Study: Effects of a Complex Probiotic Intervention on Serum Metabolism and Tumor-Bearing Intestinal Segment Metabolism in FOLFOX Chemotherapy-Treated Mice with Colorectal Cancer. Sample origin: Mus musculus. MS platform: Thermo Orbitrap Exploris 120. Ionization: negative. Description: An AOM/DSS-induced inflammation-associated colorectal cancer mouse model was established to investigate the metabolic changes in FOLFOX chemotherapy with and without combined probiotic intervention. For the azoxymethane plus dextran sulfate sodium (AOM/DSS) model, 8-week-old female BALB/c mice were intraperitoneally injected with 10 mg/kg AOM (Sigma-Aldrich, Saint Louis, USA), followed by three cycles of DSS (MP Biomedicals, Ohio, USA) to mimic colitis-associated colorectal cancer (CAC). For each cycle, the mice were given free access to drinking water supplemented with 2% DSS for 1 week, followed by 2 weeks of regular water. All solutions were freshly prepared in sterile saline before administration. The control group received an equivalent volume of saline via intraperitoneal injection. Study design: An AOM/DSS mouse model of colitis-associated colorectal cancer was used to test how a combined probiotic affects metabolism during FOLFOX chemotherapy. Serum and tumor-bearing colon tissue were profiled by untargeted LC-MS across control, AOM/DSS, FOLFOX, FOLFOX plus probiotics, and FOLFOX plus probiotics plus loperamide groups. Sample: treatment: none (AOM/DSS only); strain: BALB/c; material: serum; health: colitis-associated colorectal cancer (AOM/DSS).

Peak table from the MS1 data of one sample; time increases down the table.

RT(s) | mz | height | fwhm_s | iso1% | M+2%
128 | 628.381 | 6.5e5 | 3 | - | -
128 | 249.078 | 4.4e5 | 5 | - | -
128 | 156.990 | 4.2e5 | 8 | - | -
128 | 368.058 | 2.1e5 | 3 | - | -
128 | 121.029 | 1.3e5 | 19 | - | -
128 | 871.688 | 6.6e4 | 7 | - | -
128 | 179.988 | 6.2e4 | 8 | - | -
128 | 157.123 | 6.1e4 | 22 | - | -
128 | 241.092 | 5.8e4 | 3 | - | -
128 | 604.287 | 5.8e4 | 10 | - | -
128 | 254.062 | 5.7e4 | 12 | - | -
128 | 133.031 | 5.4e4 | 9 | - | -
128 | 148.970 | 5.2e4 | 29 | - | -
128 | 148.040 | 4.0e4 | 16 | - | -
128 | 274.061 | 3.9e4 | 12 | - | -
129 | 141.016 | 1.4e6 | 6 | - | -
129 | 516.271 | 7.0e5 | 3 | 28 | -
129 | 222.076 | 4.3e5 | 3 | - | -
129 | 151.061 | 3.9e5 | 6 | - | -
129 | 619.456 | 2.0e5 | 8 | 49 | -
129 | 281.175 | 1.6e5 | 15 | - | -
129 | 248.081 | 1.3e5 | 4 | - | -
129 | 131.071 | 1.2e5 | 3 | - | -
129 | 269.211 | 9.7e4 | 62 | - | -
129 | 177.040 | 7.3e4 | 8 | - | -
129 | 186.087 | 7.0e4 | 6 | - | -
129 | 205.159 | 6.6e4 | 6 | - | -
129 | 88.004 | 6.0e4 | 6 | - | -
129 | 143.107 | 3.5e4 | 34 | - | -
129 | 158.988 | 3.3e4 | 5 | - | -
129 | 552.329 | 3.1e4 | 4 | - | -
129 | 155.009 | 1.1e6 | 4 | - | -
129 | 111.019 | 6.6e5 | 4 | - | -
129 | 296.072 | 3.5e5 | 5 | - | -
129 | 594.339 | 3.4e5 | 4 | 28 | -
129 | 216.980 | 1.9e5 | 3 | - | -
129 | 269.054 | 1.1e5 | 4 | - | -
129 | 624.350 | 1.1e5 | 3 | - | -
129 | 311.185 | 9.4e4 | 4 | - | -
129 | 816.573 | 9.0e4 | 17 | - | -
129 | 247.062 | 5.8e4 | 11 | - | -
129 | 818.586 | 5.0e4 | 9 | - | -
129 | 298.245 | 4.0e4 | 18 | - | -
130 | 239.986 | 5.3e5 | 4 | - | -
130 | 445.076 | 2.6e5 | 3 | - | -
130 | 844.604 | 8.1e4 | 4 | - | -
130 | 210.949 | 7.8e4 | 13 | - | -
130 | 298.988 | 7.4e4 | 9 | - | -
130 | 240.035 | 6.7e4 | 18 | - | -
130 | 85.029 | 6.5e4 | 7 | - | -
130 | 684.100 | 6.2e4 | 4 | - | -
130 | 144.045 | 6.0e4 | 15 | - | -
130 | 636.285 | 2.8e4 | 4 | - | -
131 | 283.190 | 1.2e6 | 4 | 18 | 2
131 | 407.279 | 9.3e5 | 4 | 27 | -
131 | 215.053 | 8.1e5 | 3 | 11 | -
131 | 185.042 | 6.0e5 | 3 | - | -
131 | 231.027 | 4.0e5 | 3 | - | -
131 | 614.365 | 3.6e5 | 3 | - | -
131 | 600.350 | 2.6e5 | 4 | 28 | -
131 | 261.028 | 1.9e5 | 3 | - | -
131 | 573.314 | 1.7e5 | 4 | 24 | -
131 | 291.039 | 1.4e5 | 3 | - | -
131 | 136.891 | 1.3e5 | 13 | - | -
131 | 607.347 | 1.3e5 | 3 | - | -
131 | 243.898 | 1.0e5 | 15 | - | -
131 | 245.083 | 7.2e4 | 5 | - | -
131 | 118.992 | 6.7e4 | 11 | - | -
131 | 165.837 | 6.5e4 | 12 | - | -
131 | 116.035 | 6.1e4 | 12 | - | -
131 | 241.118 | 5.9e4 | 3 | - | -
131 | 390.293 | 5.4e4 | 10 | - | -
131 | 239.201 | 4.0e4 | 8 | - | -
131 | 219.977 | 3.5e4 | 4 | - | -
131 | 160.061 | 3.5e4 | 7 | - | -
131 | 868.604 | 3.0e4 | 10 | - | -
131 | 570.339 | 1.4e6 | 4 | 30 | 7
131 | 189.040 | 8.1e5 | 3 | - | -
131 | 134.894 | 4.7e5 | 14 | - | -
131 | 287.057 | 2.4e5 | 3 | - | -
131 | 521.237 | 1.6e5 | 2 | - | -
131 | 596.354 | 1.1e5 | 4 | 31 | -
131 | 546.295 | 1.0e5 | 3 | - | -
131 | 231.067 | 8.7e4 | 6 | - | -
131 | 319.227 | 6.8e4 | 15 | - | -
131 | 133.050 | 6.4e4 | 3 | - | -
131 | 146.024 | 5.8e4 | 15 | - | -
131 | 169.834 | 4.9e4 | 12 | - | -
131 | 301.216 | 4.8e4 | 14 | - | -
131 | 239.128 | 3.5e4 | 4 | - | -
131 | 145.050 | 3.3e4 | 4 | - | -
131 | 203.989 | 3.1e4 | 8 | - | -
131 | 206.020 | 2.9e4 | 20 | - | -
132 | 496.303 | 5.6e5 | 3 | 35 | -
132 | 255.159 | 5.2e5 | 4 | 15 | -
132 | 246.991 | 3.5e5 | 3 | - | -
132 | 257.175 | 2.9e5 | 4 | 16 | -
132 | 415.196 | 2.4e5 | 2 | - | -
132 | 277.110 | 2.1e5 | 4 | - | -
132 | 163.840 | 5.8e4 | 9 | - | -
132 | 237.185 | 4.9e4 | 15 | - | -
132 | 245.894 | 4.6e4 | 14 | - | -
132 | 634.335 | 4.3e4 | 4 | - | -
132 | 167.836 | 3.5e4 | 9 | - | -
132 | 147.962 | 3.4e4 | 14 | - | -
132 | 279.252 | 2.8e4 | 34 | - | -
133 | 302.054 | 2.2e5 | 3 | - | -
133 | 556.324 | 1.9e5 | 3 | - | -
133 | 279.126 | 9.5e4 | 3 | - | -
133 | 211.946 | 7.8e4 | 14 | - | -
133 | 99.008 | 6.8e4 | 11 | - | -
133 | 100.022 | 6.3e4 | 4 | - | -
133 | 157.011 | 6.0e4 | 5 | - | -
133 | 232.997 | 5.3e4 | 5 | - | -
133 | 144.012 | 5.0e4 | 4 | - | -
133 | 192.855 | 5.0e4 | 12 | - | -
133 | 132.900 | 2.6e4 | 11 | - | -
134 | 209.948 | 5.7e5 | 14 | - | -
134 | 127.001 | 1.7e5 | 7 | - | -
134 | 225.926 | 1.4e5 | 17 | - | -
134 | 165.076 | 1.1e5 | 3 | - | -
134 | 117.055 | 9.7e4 | 6 | - | -
134 | 173.025 | 9.6e4 | 6 | - | -
134 | 187.027 | 7.7e4 | 4 | - | -
134 | 135.894 | 4.7e4 | 12 | - | -
134 | 243.967 | 4.1e4 | 9 | - | -
134 | 251.201 | 3.2e4 | 9 | - | -
134 | 228.027 | 2.5e4 | 16 | - | -
134 | 206.974 | 2.3e4 | 12 | - | -
134 | 216.880 | 2.2e4 | 11 | - | -
134 | 108.902 | 2.0e4 | 3 | - | -
134 | 215.072 | 3.8e5 | 3 | - | -
134 | 293.032 | 2.7e5 | 2 | - | -
134 | 540.329 | 1.9e5 | 4 | 28 | -
134 | 263.094 | 1.3e5 | 4 | - | -
134 | 564.329 | 8.8e4 | 4 | - | -
134 | 387.238 | 7.2e4 | 3 | - | -
134 | 315.162 | 5.1e4 | 4 | - | -
134 | 187.009 | 4.6e4 | 6 | - | -
134 | 566.344 | 4.5e4 | 4 | - | -
134 | 171.946 | 3.6e4 | 6 | - | -
134 | 327.252 | 2.2e4 | 13 | - | -
134 | 872.691 | 2.0e4 | 11 | - | -
135 | 242.077 | 1.1e6 | 4 | 9 | -
135 | 202.987 | 1.9e5 | 5 | - | -
135 | 162.939 | 1.6e5 | 30 | - | -
135 | 158.118 | 1.3e5 | 4 | - | -
135 | 568.360 | 1.0e5 | 5 | 26 | -
135 | 188.971 | 8.4e4 | 3 | - | -
135 | 350.063 | 6.4e4 | 3 | - | -
135 | 332.109 | 5.0e4 | 2 | - | -
135 | 225.185 | 4.5e4 | 13 | - | -
135 | 163.014 | 3.0e4 | 9 | - | -
135 | 331.032 | 2.8e4 | 3 | - | -
135 | 593.440 | 2.2e4 | 4 | - | -
135 | 231.943 | 2.2e4 | 12 | - | -
135 | 225.051 | 2.1e4 | 3 | - | -
136 | 328.039 | 8.5e5 | 4 | 11 | -
136 | 269.066 | 3.0e5 | 3 | - | -
136 | 153.030 | 2.3e5 | 4 | - | -
136 | 301.020 | 1.8e5 | 4 | - | -
136 | 344.012 | 1.7e5 | 4 | - | -
136 | 253.144 | 1.6e5 | 7 | 13 | -
136 | 487.130 | 1.6e5 | 3 | - | -
136 | 183.040 | 1.2e5 | 4 | - | -
136 | 355.075 | 6.8e4 | 3 | - | -
136 | 302.098 | 6.7e4 | 4 | - | -
136 | 278.054 | 6.1e4 | 3 | - | -
136 | 142.975 | 5.5e4 | 6 | - | -
136 | 244.058 | 5.5e4 | 4 | - | -
136 | 303.017 | 5.3e4 | 4 | - | -
136 | 265.043 | 5.1e4 | 4 | - | -
136 | 316.994 | 4.9e4 | 4 | - | -
136 | 115.076 | 4.1e4 | 5 | - | -
136 | 385.997 | 4.1e4 | 3 | - | -
136 | 205.028 | 3.8e4 | 11 | - | -
136 | 401.971 | 3.4e4 | 4 | - | -
136 | 282.178 | 2.7e4 | 10 | - | -
136 | 209.154 | 2.3e4 | 4 | - | -
136 | 126.056 | 2.3e4 | 10 | - | -
136 | 295.263 | 2.2e4 | 16 | - | -
136 | 111.008 | 2.1e4 | 6 | - | -
137 | 249.185 | 8.0e4 | 5 | - | -
137 | 570.375 | 4.6e4 | 3 | - | -
137 | 172.830 | 2.4e4 | 5 | - | -
137 | 130.992 | 1.9e4 | 14 | - | -
137 | 346.140 | 9.4e4 | 3 | - | -
137 | 393.263 | 6.7e4 | 4 | - | -
137 | 170.833 | 5.2e4 | 11 | - | -
137 | 255.046 | 5.0e4 | 28 | - | -
137 | 557.222 | 4.2e4 | 7 | - | -
138 | 190.858 | 6.9e4 | 14 | - | -
138 | 213.882 | 2.3e4 | 10 | - | -
139 | 141.016 | 1.4e6 | 5 | - | -
139 | 271.191 | 1.3e5 | 8 | 21 | -
139 | 307.154 | 1.3e5 | 5 | 20 | -
139 | 263.164 | 7.2e4 | 5 | - | -
139 | 220.064 | 2.8e4 | 3 | - | -
139 | 253.030 | 2.1e4 | 16 | - | -
140 | 216.980 | 7.6e4 | 5 | - | -
